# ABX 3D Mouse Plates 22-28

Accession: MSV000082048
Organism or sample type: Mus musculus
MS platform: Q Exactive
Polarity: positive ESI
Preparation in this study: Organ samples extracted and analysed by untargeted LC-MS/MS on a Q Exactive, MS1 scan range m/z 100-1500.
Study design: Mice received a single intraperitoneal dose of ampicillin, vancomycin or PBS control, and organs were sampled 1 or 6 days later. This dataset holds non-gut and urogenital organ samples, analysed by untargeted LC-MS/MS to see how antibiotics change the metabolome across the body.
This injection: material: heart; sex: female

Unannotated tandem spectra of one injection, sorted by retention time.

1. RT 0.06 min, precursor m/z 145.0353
145.035 / 1.1
126.955 / 3.9
122.019 / 100.0
121.966 / 10.9
118.967 / 1.2
104.009 / 5.1
97.008 / 4.1
90.948 / 1.1
84.960 / 11.8
62.929 / 1.1
60.987 / 1.1

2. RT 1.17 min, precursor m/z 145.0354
145.036 / 1.2
126.955 / 1.7
122.019 / 100.0
121.966 / 5.3
117.070 / 3.6
104.009 / 3.7
102.970 / 1.2
97.008 / 6.5
84.960 / 11.6
78.997 / 1.8
60.987 / 1.1

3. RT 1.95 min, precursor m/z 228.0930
228.092 / 100.0
181.049 / 13.6
83.968 / 11.6

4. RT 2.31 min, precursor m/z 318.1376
318.137 / 100.0
276.129 / 5.0
223.052 / 5.1
138.022 / 48.7
70.065 / 11.2

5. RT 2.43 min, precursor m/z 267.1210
267.120 / 100.0
249.110 / 22.3
143.085 / 5.1
123.080 / 17.2
71.049 / 6.8

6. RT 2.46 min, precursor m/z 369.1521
369.152 / 100.0
337.129 / 10.1
129.102 / 12.0
94.121 / 7.3
79.958 / 5.9
72.081 / 7.1
70.065 / 7.1
54.009 / 6.1

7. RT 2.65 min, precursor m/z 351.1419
351.141 / 100.0
333.132 / 11.9
264.997 / 6.3
180.138 / 5.5
104.107 / 8.3
101.127 / 4.8
97.095 / 5.1
87.989 / 5.4
58.053 / 4.0

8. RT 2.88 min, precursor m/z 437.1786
437.175 / 100.0
259.060 / 7.3
184.074 / 11.5
120.080 / 8.3
117.024 / 6.3
110.071 / 12.1
70.065 / 13.7

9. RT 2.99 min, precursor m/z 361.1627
361.163 / 100.0
325.133 / 6.9
223.862 / 5.7
190.884 / 6.5
185.968 / 5.7
128.150 / 5.2
123.967 / 6.0
110.071 / 7.7
91.060 / 5.1
86.097 / 11.0
84.081 / 7.3
72.081 / 6.5
70.066 / 11.5

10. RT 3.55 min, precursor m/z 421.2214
397.266 / 71.2
353.176 / 66.8
341.055 / 55.9
325.708 / 53.9
271.037 / 49.0
201.092 / 45.8
199.112 / 59.1
147.045 / 96.7
135.044 / 100.0
133.065 / 55.3
121.065 / 58.5
119.087 / 47.2
117.070 / 55.4
115.039 / 80.2
113.060 / 56.7
109.065 / 95.2
107.049 / 46.8
105.070 / 76.0
85.029 / 54.8
81.034 / 54.0
79.054 / 83.1
67.055 / 51.7
55.018 / 57.1

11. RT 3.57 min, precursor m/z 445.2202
445.222 / 100.0
261.110 / 5.0
137.077 / 4.2
73.076 / 4.1

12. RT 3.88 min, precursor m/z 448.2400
448.242 / 100.0
436.829 / 5.5
369.283 / 5.8
288.241 / 5.5
196.797 / 4.6
194.106 / 5.1
184.072 / 5.9
133.064 / 5.1
109.848 / 5.2
109.065 / 9.1
93.070 / 5.7
91.054 / 6.9
67.055 / 5.2
57.034 / 6.8

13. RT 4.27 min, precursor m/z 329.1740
329.173 / 100.0
234.793 / 6.2
225.155 / 6.0
184.073 / 8.8
179.085 / 6.4
168.793 / 6.3
149.060 / 8.9
115.039 / 8.5
104.107 / 10.8
91.055 / 7.0
86.097 / 9.4
81.034 / 8.2
71.086 / 6.5
67.055 / 8.2

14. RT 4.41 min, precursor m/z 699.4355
410.222 / 1.9
388.210 / 2.2
387.206 / 17.4
370.199 / 9.0
369.195 / 100.0
351.185 / 11.4
333.173 / 8.9
287.116 / 2.1
269.106 / 12.7
251.096 / 5.0
247.085 / 3.9
241.111 / 2.3
229.075 / 13.1
211.064 / 2.5
86.096 / 2.3
72.081 / 2.1
70.065 / 2.2

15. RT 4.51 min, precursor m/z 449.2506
449.252 / 100.0
431.239 / 1.8
402.854 / 1.1
394.398 / 1.3
387.146 / 1.2
373.994 / 1.1
319.225 / 1.2
285.039 / 1.2
132.968 / 1.2
107.085 / 1.5
107.049 / 1.5
81.034 / 1.1

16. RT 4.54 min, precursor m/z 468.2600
468.265 / 24.2
322.135 / 6.9
275.211 / 5.5
212.870 / 5.5
168.033 / 100.0
127.122 / 7.2
120.879 / 4.9
50.007 / 4.6

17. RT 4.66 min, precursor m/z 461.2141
443.199 / 61.9
291.119 / 100.0
227.184 / 69.5
190.011 / 61.0
184.073 / 89.4
67.055 / 58.0

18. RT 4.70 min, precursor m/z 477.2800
477.281 / 100.0
226.766 / 5.8
201.052 / 5.8
104.108 / 6.0

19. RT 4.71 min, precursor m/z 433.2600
433.262 / 100.0
342.167 / 4.4
305.036 / 5.2
265.747 / 5.5
184.074 / 9.7
169.101 / 6.3
147.080 / 4.3
134.935 / 4.1
131.086 / 9.5
119.086 / 7.3
113.060 / 5.3
109.065 / 6.4
105.070 / 7.2
95.086 / 6.6
93.070 / 9.8
91.054 / 5.1
83.049 / 9.3
81.070 / 6.7
79.055 / 5.8
70.040 / 4.4
67.055 / 6.0
57.034 / 5.0

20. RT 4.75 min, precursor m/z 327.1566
327.156 / 100.0
252.140 / 7.2
249.744 / 6.3
240.759 / 6.5
211.116 / 6.4
184.074 / 12.9
109.102 / 7.3
104.107 / 7.9
102.893 / 6.6
93.070 / 8.5
81.070 / 24.8
67.055 / 9.2

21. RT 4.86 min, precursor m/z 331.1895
331.189 / 100.0
313.178 / 9.6
275.220 / 6.2
221.114 / 7.3
220.792 / 6.8
175.062 / 7.4
169.102 / 7.2
145.064 / 7.7
143.086 / 8.7
133.065 / 6.1
131.085 / 9.8
117.070 / 10.5
109.065 / 7.5
107.049 / 6.5
105.070 / 10.1
99.081 / 7.1
95.049 / 6.8
93.070 / 8.6
91.054 / 13.2
81.070 / 8.8
79.054 / 6.8
71.049 / 6.4
69.070 / 6.3
67.055 / 8.6
57.923 / 5.6
57.034 / 6.1
54.042 / 5.4

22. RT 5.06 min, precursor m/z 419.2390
419.241 / 100.0
343.401 / 5.5
339.161 / 4.9
237.817 / 5.1
193.889 / 4.6
184.073 / 5.1
79.054 / 4.7
76.062 / 3.9
63.074 / 4.0
54.028 / 3.5

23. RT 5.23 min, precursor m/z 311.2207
311.220 / 100.0
293.211 / 15.8
275.201 / 11.9
199.134 / 3.7
167.107 / 4.4
161.096 / 4.9
155.107 / 15.8
151.112 / 12.2
149.096 / 4.3
139.112 / 10.3
137.097 / 3.8
135.117 / 4.6
133.101 / 5.3
125.096 / 4.9
121.101 / 17.6
119.086 / 8.7
111.081 / 4.0
109.101 / 9.0
107.086 / 10.9
105.070 / 3.4
104.107 / 4.8
99.081 / 4.3
97.065 / 8.7
95.086 / 18.6
95.049 / 4.9
93.070 / 17.7
91.055 / 3.7
83.086 / 10.8
81.070 / 18.0
81.034 / 5.1
79.054 / 11.5
71.086 / 5.5
69.070 / 6.0
67.055 / 19.7
57.070 / 3.7
55.055 / 6.0

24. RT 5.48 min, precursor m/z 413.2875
413.288 / 100.0
395.218 / 0.5

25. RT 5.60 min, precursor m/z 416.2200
120.089 / 17.2
119.086 / 100.0
91.054 / 2.0

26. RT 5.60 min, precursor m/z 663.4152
521.157 / 2.0
370.198 / 9.3
369.196 / 85.1
352.189 / 11.6
351.185 / 100.0
333.174 / 33.2
285.101 / 15.1
273.102 / 3.5
269.106 / 21.6
267.090 / 13.5
261.100 / 3.2
255.091 / 14.5
251.096 / 8.7
247.086 / 14.6
243.090 / 15.0
237.079 / 2.8
231.090 / 11.4
229.075 / 72.8
225.081 / 3.4
213.080 / 23.3
211.065 / 12.6
184.073 / 9.7
86.097 / 2.8
70.066 / 2.4
61.938 / 1.7

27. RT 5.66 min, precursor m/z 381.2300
376.370 / 46.5
363.215 / 100.0
220.750 / 49.3
209.114 / 57.8
111.043 / 44.7
95.086 / 41.8

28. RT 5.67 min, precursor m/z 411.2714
411.272 / 100.0
403.661 / 1.5
382.823 / 1.5
158.996 / 2.0
151.112 / 1.7
104.107 / 1.4
97.864 / 1.5

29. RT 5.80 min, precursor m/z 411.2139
411.215 / 100.0
393.196 / 2.6
250.033 / 2.3
184.074 / 2.3
94.074 / 1.9
84.960 / 2.0

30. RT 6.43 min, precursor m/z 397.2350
397.235 / 100.0
379.313 / 8.9
235.299 / 7.4
184.073 / 8.8
119.086 / 24.7

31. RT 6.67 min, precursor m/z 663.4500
401.809 / 4.5
355.216 / 9.7
337.205 / 84.9
320.197 / 7.2
319.194 / 100.0
276.049 / 4.3
245.861 / 4.1
191.021 / 4.7
184.074 / 30.6
158.996 / 4.3
115.008 / 3.9
104.016 / 3.5
60.000 / 3.5

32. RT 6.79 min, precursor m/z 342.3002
175.968 / 7.8
155.032 / 8.7
125.968 / 9.0
109.101 / 18.7
97.101 / 8.5
95.085 / 49.3
85.101 / 53.4
83.086 / 19.5
81.070 / 40.3
71.086 / 71.1
69.070 / 13.0
67.055 / 13.5
58.074 / 7.5
57.070 / 100.0
57.034 / 10.8
55.055 / 8.5

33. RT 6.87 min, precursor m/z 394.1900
372.177 / 12.8
371.173 / 100.0
370.174 / 7.9
353.202 / 3.9
353.162 / 47.8
351.149 / 4.2
311.114 / 10.6
297.100 / 9.6
284.093 / 8.9
283.084 / 8.4
270.076 / 24.1
269.069 / 15.4
227.057 / 5.0
215.058 / 4.6
213.042 / 24.9
209.048 / 10.4
203.021 / 10.7
201.042 / 28.5
199.026 / 26.1
195.031 / 8.8
189.006 / 90.8
187.027 / 16.4
185.011 / 10.3
183.032 / 4.9
181.052 / 10.4
174.990 / 29.9
173.011 / 9.5
171.032 / 4.1
170.995 / 36.6
167.037 / 22.5
158.996 / 4.4
157.016 / 9.1
153.021 / 8.7
145.016 / 10.3
143.000 / 4.7
131.000 / 19.0

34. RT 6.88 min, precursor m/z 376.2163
376.215 / 2.8
371.209 / 21.0
354.205 / 6.9
353.201 / 100.0
336.192 / 3.1
335.230 / 2.5
335.189 / 79.0
317.178 / 3.4
259.969 / 1.7
229.075 / 1.7
213.080 / 9.1
196.225 / 1.7
90.963 / 1.3
77.088 / 1.6

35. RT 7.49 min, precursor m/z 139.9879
139.988 / 4.9
126.967 / 1.3
117.976 / 1.0
116.972 / 100.0
98.961 / 9.8
74.097 / 9.2
72.937 / 1.0
57.935 / 16.9
56.965 / 2.0

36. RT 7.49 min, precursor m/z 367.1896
339.168 / 9.3
326.164 / 8.6
321.157 / 45.7
304.151 / 6.0
303.146 / 100.0
285.136 / 26.7
259.083 / 2.7
213.042 / 2.5
203.022 / 14.3
199.026 / 9.4
191.022 / 12.9
189.006 / 60.0
187.027 / 15.2
185.011 / 15.2
181.052 / 17.6
177.006 / 28.8
174.990 / 60.8
173.011 / 57.3
170.995 / 19.4
169.052 / 2.7
167.037 / 6.0
159.032 / 6.5
158.995 / 37.0
157.016 / 13.6
156.980 / 6.8
155.037 / 6.8
153.021 / 6.8
148.976 / 2.6
145.016 / 21.4
143.000 / 11.7
140.000 / 10.4
131.000 / 19.0
128.001 / 2.7
116.984 / 22.2
116.972 / 41.2
115.964 / 2.8

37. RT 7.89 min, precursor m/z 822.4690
789.989 / 3.4
669.314 / 3.7
430.176 / 6.5
328.233 / 5.4
327.227 / 100.0
325.212 / 3.4
319.155 / 3.1
184.073 / 26.2
162.908 / 11.7
124.938 / 3.4
99.044 / 2.8
91.912 / 4.2
88.997 / 18.2
62.982 / 4.4
59.943 / 2.7

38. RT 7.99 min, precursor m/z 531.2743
310.996 / 1.1
265.272 / 5.1
264.269 / 21.7
133.065 / 10.9
120.089 / 4.1
119.086 / 100.0
91.054 / 1.4

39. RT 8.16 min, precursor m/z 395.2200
367.201 / 3.6
354.194 / 3.6
349.190 / 35.6
332.183 / 11.0
331.215 / 4.9
331.178 / 100.0
313.167 / 53.0
229.074 / 4.1
213.042 / 5.5
209.084 / 15.6
203.021 / 13.1
201.041 / 3.8
199.026 / 9.5
195.069 / 4.9
191.022 / 15.5
189.006 / 61.7
187.026 / 17.9
185.011 / 19.6
181.052 / 15.0
177.006 / 22.7
174.990 / 61.1
173.011 / 51.6
170.995 / 24.0
167.037 / 13.7
158.995 / 38.5
157.016 / 15.0
156.980 / 4.8
155.037 / 5.2
153.021 / 5.0
145.016 / 23.5
143.000 / 12.5
141.021 / 4.2
140.001 / 3.9
131.001 / 18.9
116.984 / 22.2
116.972 / 37.2

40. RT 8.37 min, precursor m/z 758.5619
595.063 / 1.2
531.332 / 1.2
432.820 / 1.1
369.338 / 1.4
367.320 / 12.5
335.028 / 1.2
326.258 / 1.1
292.086 / 1.1
257.132 / 1.3
199.047 / 1.1
196.183 / 1.2
184.073 / 100.0
125.000 / 2.4
116.853 / 1.2
105.920 / 1.0
97.917 / 1.0
97.101 / 1.3
95.086 / 1.0
86.097 / 10.2
69.070 / 1.3
57.070 / 1.3
